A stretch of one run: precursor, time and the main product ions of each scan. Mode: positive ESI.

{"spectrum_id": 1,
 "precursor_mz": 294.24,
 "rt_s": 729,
 "mz_array": [107.128, 119.069, 120.949, 130.077, 161.007, 189.231, 207.108, 220.118, 231.081, 232.045, 234.219, 248.110, 249.094, 250.147, 251.126, 252.086, 257.938, 262.282, 266.131, 267.067, 276.138, 277.034],
 "intensity_array": [5, 4, 3, 3, 11, 4, 4, 3, 5, 4, 3, 25, 10, 10, 4, 31, 6, 5, 12, 7, 100, 19]}

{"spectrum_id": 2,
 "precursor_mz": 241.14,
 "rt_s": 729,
 "mz_array": [125.047, 161.180, 165.133, 167.031, 169.094, 181.056, 182.067, 182.991, 195.040, 196.112, 197.124, 199.082, 205.083, 209.109, 213.087, 223.048, 224.016],
 "intensity_array": [3, 4, 2, 3, 2, 3, 5, 3, 9, 2, 5, 8, 11, 8, 10, 100, 6]}

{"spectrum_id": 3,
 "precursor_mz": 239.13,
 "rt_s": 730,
 "mz_array": [98.011, 125.956, 132.999, 134.987, 151.089, 155.165, 164.972, 175.149, 177.064, 179.044, 180.118, 181.005, 182.983, 193.029, 194.147, 195.007, 196.993, 203.116, 207.172, 211.202, 221.024, 222.051],
 "intensity_array": [3, 41, 3, 4, 6, 4, 3, 2, 4, 11, 3, 4, 4, 10, 2, 8, 15, 8, 3, 11, 100, 7]}

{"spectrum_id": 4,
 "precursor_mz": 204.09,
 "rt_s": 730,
 "mz_array": [83.968, 125.933, 137.981, 144.095, 144.929, 157.994, 159.081, 161.123, 161.994, 167.983, 175.139, 176.035, 185.940, 187.157],
 "intensity_array": [3, 58, 14, 6, 2, 7, 2, 4, 6, 38, 3, 8, 100, 4]}

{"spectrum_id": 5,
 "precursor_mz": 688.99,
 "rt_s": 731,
 "mz_array": [435.189, 576.012, 583.336, 588.764, 601.249, 609.059, 617.223, 626.295, 635.981, 642.198, 644.263, 645.388, 652.117, 653.057, 653.663, 656.090, 657.228, 660.247, 669.069, 670.265, 671.161, 679.473],
 "intensity_array": [6, 6, 4, 4, 4, 6, 7, 7, 4, 11, 22, 13, 11, 30, 4, 5, 12, 4, 4, 94, 100, 4]}

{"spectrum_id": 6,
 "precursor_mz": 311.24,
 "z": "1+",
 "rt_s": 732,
 "mz_array": [98.000, 99.044, 116.081, 117.048, 134.065, 135.028, 178.121, 225.053, 247.103, 251.066, 252.978, 263.100, 265.084, 266.038, 267.064, 268.132, 269.083, 275.109, 283.155, 293.094, 294.065],
 "intensity_array": [10, 4, 4, 3, 100, 59, 3, 2, 5, 4, 3, 2, 11, 2, 5, 2, 4, 6, 6, 57, 10]}

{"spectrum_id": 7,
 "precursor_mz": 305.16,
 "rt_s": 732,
 "mz_array": [111.004, 154.949, 173.021, 199.182, 215.190, 217.124, 227.031, 229.110, 231.197, 233.132, 241.123, 245.069, 247.174, 259.061, 260.055, 261.046, 262.995, 269.181, 277.153, 286.223, 287.029, 288.045],
 "intensity_array": [4, 75, 68, 7, 3, 75, 3, 4, 3, 3, 6, 8, 3, 19, 4, 33, 4, 8, 5, 14, 100, 7]}

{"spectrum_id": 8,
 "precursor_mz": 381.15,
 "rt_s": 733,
 "mz_array": [281.080, 301.071, 303.044, 307.147, 317.221, 319.183, 321.036, 335.122, 336.177, 337.045, 345.134, 349.054, 353.175, 362.325, 363.049, 364.095, 373.369],
 "intensity_array": [2, 4, 3, 3, 4, 5, 4, 13, 4, 8, 13, 2, 4, 2, 100, 12, 2]}

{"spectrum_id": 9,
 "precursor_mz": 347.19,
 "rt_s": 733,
 "mz_array": [255.196, 265.104, 267.134, 273.181, 283.095, 285.100, 287.004, 293.230, 301.180, 302.145, 303.060, 305.088, 311.097, 315.102, 319.104, 328.029, 329.105, 330.033],
 "intensity_array": [3, 2, 2, 3, 3, 6, 6, 3, 16, 3, 5, 3, 14, 4, 5, 3, 100, 11]}

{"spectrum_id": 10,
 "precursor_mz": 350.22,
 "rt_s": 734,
 "mz_array": [204.174, 285.966, 288.158, 290.145, 303.315, 304.122, 305.097, 306.145, 307.059, 314.177, 314.996, 318.230, 321.218, 322.286, 323.153, 331.243, 332.101, 333.216, 341.382],
 "intensity_array": [3, 3, 2, 4, 2, 8, 100, 5, 2, 7, 3, 3, 3, 3, 5, 5, 84, 51, 3]}

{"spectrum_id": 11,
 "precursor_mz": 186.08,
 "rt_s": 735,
 "mz_array": [85.991, 115.955, 126.054, 127.048, 127.963, 130.027, 138.041, 140.020, 141.931, 144.018, 156.169, 158.124, 168.015, 169.002],
 "intensity_array": [4, 8, 32, 7, 14, 2, 9, 12, 10, 34, 5, 4, 100, 8]}

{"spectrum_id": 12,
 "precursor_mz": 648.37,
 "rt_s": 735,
 "mz_array": [283.165, 305.295, 327.182, 348.998, 393.114, 437.139, 481.215, 507.186, 525.120, 550.345, 558.153, 568.096, 595.059, 602.262, 604.193, 607.358, 612.127, 613.093, 616.167, 630.129, 631.056, 638.995],
 "intensity_array": [2, 3, 6, 4, 4, 9, 6, 2, 3, 2, 3, 3, 5, 4, 7, 3, 10, 10, 6, 55, 100, 4]}

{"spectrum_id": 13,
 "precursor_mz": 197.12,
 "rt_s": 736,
 "mz_array": [83.073, 106.968, 109.065, 110.992, 123.101, 124.955, 127.098, 132.975, 135.033, 137.041, 137.940, 139.147, 140.968, 151.166, 152.118, 152.995, 155.032, 161.173, 165.022, 169.183, 179.019, 180.043],
 "intensity_array": [4, 3, 7, 8, 5, 6, 7, 5, 4, 14, 2, 11, 6, 10, 4, 10, 100, 12, 3, 11, 73, 6]}

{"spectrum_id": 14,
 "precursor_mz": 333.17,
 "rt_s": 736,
 "mz_array": [233.067, 245.057, 251.122, 255.066, 259.248, 269.035, 271.128, 273.241, 287.087, 288.112, 289.120, 290.272, 291.121, 297.186, 301.083, 303.305, 305.101, 314.104, 315.056, 316.174],
 "intensity_array": [2, 2, 3, 2, 2, 4, 7, 8, 14, 4, 11, 2, 3, 14, 4, 2, 5, 2, 100, 4]}

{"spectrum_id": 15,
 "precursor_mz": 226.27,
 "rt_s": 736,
 "mz_array": [112.112, 126.124, 144.185, 155.846, 164.174, 165.989, 166.959, 180.188, 181.029, 182.018, 183.068, 184.067, 190.242, 194.097, 198.078, 208.072, 209.030],
 "intensity_array": [4, 3, 5, 3, 5, 17, 6, 17, 9, 4, 8, 10, 9, 4, 12, 100, 29]}

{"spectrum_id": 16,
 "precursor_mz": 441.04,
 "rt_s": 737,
 "mz_array": [260.255, 276.845, 310.211, 333.272, 339.016, 377.044, 379.165, 380.053, 381.158, 395.149, 396.139, 397.105, 399.147, 404.041, 405.115, 406.183, 408.367, 413.142, 422.257, 423.122, 424.154, 432.086],
 "intensity_array": [4, 3, 3, 3, 3, 9, 6, 5, 6, 13, 10, 16, 4, 5, 27, 4, 6, 5, 91, 100, 18, 5]}

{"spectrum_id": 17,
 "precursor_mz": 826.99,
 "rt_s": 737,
 "mz_array": [453.324, 545.224, 589.602, 628.293, 630.949, 680.316, 705.308, 746.304, 765.161, 767.383, 772.156, 776.330, 780.158, 782.445, 783.106, 790.171, 791.013, 805.967, 808.258, 809.195, 810.260, 815.069],
 "intensity_array": [12, 15, 16, 24, 11, 18, 17, 35, 23, 12, 15, 18, 26, 50, 34, 23, 32, 16, 74, 100, 19, 18]}

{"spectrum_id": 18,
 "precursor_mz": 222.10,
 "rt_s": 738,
 "mz_array": [72.933, 87.997, 101.962, 115.975, 130.027, 144.112, 147.978, 161.046, 161.934, 163.134, 175.035, 176.097, 177.089, 178.167, 178.957, 180.046, 189.803, 193.003, 194.072, 202.980, 204.051, 205.042],
 "intensity_array": [2, 5, 4, 5, 8, 3, 30, 3, 6, 2, 3, 8, 3, 3, 5, 8, 2, 3, 8, 10, 100, 7]}

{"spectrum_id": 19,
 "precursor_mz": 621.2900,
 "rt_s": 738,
 "mz_array": [299.241, 301.234, 500.360, 506.946, 516.107, 541.078, 558.184, 559.321, 560.080, 567.061, 575.197, 576.234, 577.219, 585.069, 588.899, 589.645, 590.619, 602.335, 603.202, 604.071, 611.692, 612.424],
 "intensity_array": [5, 6, 11, 3, 3, 7, 3, 4, 5, 9, 8, 4, 21, 18, 3, 4, 3, 3, 100, 22, 11, 4]}

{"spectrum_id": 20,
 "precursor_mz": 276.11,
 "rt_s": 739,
 "mz_array": [136.146, 162.077, 176.107, 191.215, 195.999, 212.000, 216.235, 219.096, 230.072, 231.192, 232.039, 233.010, 234.082, 240.179, 244.213, 247.176, 248.119, 249.263, 257.101, 258.113, 259.054, 261.126],
 "intensity_array": [2, 2, 6, 3, 4, 3, 7, 3, 31, 8, 10, 3, 7, 3, 4, 2, 10, 3, 2, 100, 12, 3]}

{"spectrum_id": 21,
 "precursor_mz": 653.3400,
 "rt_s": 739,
 "mz_array": [193.167, 389.253, 433.243, 465.137, 525.238, 542.311, 573.394, 591.227, 595.722, 599.325, 607.199, 608.283, 609.254, 610.264, 617.209, 624.889, 625.709, 634.356, 635.121, 636.255, 637.092, 640.523],
 "intensity_array": [3, 3, 8, 3, 3, 3, 5, 6, 3, 4, 3, 4, 18, 5, 13, 4, 3, 4, 100, 10, 3, 5]}

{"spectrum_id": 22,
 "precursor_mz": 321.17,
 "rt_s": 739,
 "mz_array": [180.092, 181.185, 223.158, 231.019, 239.076, 257.034, 259.170, 261.168, 267.062, 275.180, 276.034, 277.101, 278.189, 279.142, 285.116, 289.102, 293.089, 303.069, 304.127],
 "intensity_array": [39, 15, 2, 3, 2, 5, 5, 7, 3, 11, 5, 8, 2, 4, 14, 3, 10, 100, 5]}

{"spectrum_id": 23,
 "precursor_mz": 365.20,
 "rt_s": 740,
 "mz_array": [255.166, 260.125, 273.232, 283.209, 285.205, 291.085, 301.063, 303.259, 305.185, 311.163, 318.258, 319.074, 320.186, 321.062, 322.160, 329.037, 332.941, 337.057, 346.201, 347.016, 348.118],
 "intensity_array": [2, 3, 2, 3, 2, 3, 7, 2, 2, 3, 4, 16, 6, 6, 2, 18, 3, 3, 13, 100, 10]}

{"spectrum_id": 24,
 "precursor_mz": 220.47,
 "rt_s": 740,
 "mz_array": [136.913, 138.183, 147.122, 149.982, 160.095, 161.093, 162.183, 163.019, 174.182, 175.098, 176.100, 177.084, 177.997, 179.079, 184.200, 188.053, 192.075, 193.025, 202.016, 203.084, 204.044, 205.111],
 "intensity_array": [4, 4, 4, 4, 7, 6, 4, 5, 20, 27, 7, 15, 24, 17, 4, 4, 27, 28, 100, 57, 8, 7]}

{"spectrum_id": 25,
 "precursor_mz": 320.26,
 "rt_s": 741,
 "mz_array": [112.114, 138.010, 180.103, 260.221, 274.155, 276.068, 278.151, 284.093, 292.196, 302.099, 303.072],
 "intensity_array": [2, 2, 100, 3, 6, 5, 2, 3, 3, 36, 5]}

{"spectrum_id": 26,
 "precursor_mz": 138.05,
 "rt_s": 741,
 "mz_array": [66.961, 68.998, 80.953, 82.038, 95.920, 96.968, 110.038, 120.005, 121.151],
 "intensity_array": [3, 7, 2, 8, 100, 37, 30, 36, 9]}

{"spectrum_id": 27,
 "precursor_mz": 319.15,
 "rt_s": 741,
 "mz_array": [191.103, 204.163, 217.150, 231.184, 233.278, 245.296, 255.219, 257.164, 259.002, 261.012, 273.143, 275.171, 277.002, 283.106, 287.174, 291.146, 301.086, 302.137],
 "intensity_array": [2, 5, 2, 2, 2, 2, 7, 5, 10, 3, 14, 8, 3, 13, 3, 6, 100, 3]}

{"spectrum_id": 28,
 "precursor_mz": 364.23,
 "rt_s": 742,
 "mz_array": [156.067, 174.158, 218.127, 260.097, 300.262, 301.162, 304.233, 318.054, 319.165, 320.183, 322.187, 328.060, 329.053, 336.103, 345.191, 346.184, 347.019],
 "intensity_array": [18, 4, 11, 100, 3, 2, 3, 7, 5, 5, 9, 4, 4, 3, 7, 53, 14]}

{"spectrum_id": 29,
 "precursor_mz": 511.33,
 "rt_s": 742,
 "mz_array": [242.977, 401.247, 413.277, 427.525, 447.045, 449.382, 457.143, 459.190, 465.278, 466.308, 467.123, 475.042, 475.987, 480.124, 480.661, 483.170, 493.133, 494.222, 495.394, 501.807, 502.699, 503.448],
 "intensity_array": [3, 3, 3, 3, 3, 7, 4, 4, 14, 4, 11, 15, 7, 8, 5, 3, 100, 42, 4, 2, 52, 7]}

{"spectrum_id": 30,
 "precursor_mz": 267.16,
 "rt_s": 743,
 "mz_array": [163.157, 171.169, 189.099, 191.029, 203.148, 205.056, 207.134, 209.150, 210.966, 217.093, 219.026, 221.109, 222.116, 223.261, 225.053, 231.079, 235.049, 238.216, 239.081, 240.277, 249.052, 250.133],
 "intensity_array": [3, 3, 2, 3, 2, 5, 5, 3, 4, 2, 4, 13, 6, 4, 6, 11, 5, 2, 16, 2, 100, 8]}

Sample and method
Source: Ircinia campana
Mass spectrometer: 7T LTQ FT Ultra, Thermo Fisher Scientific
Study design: Dissolved organic matter in reef seawater was profiled to test how sponge metabolism changes its composition. Seawater entering (inhalant) and exiting (exhalent) two Caribbean sponge species was compared with off reef seawater.
Sample: setting: near-shore hard bottom reef; method: reverse phase LC, positive ESI, FT-ICR; material: seawater dissolved organic matter extract; treatment: exhalent seawater
Title: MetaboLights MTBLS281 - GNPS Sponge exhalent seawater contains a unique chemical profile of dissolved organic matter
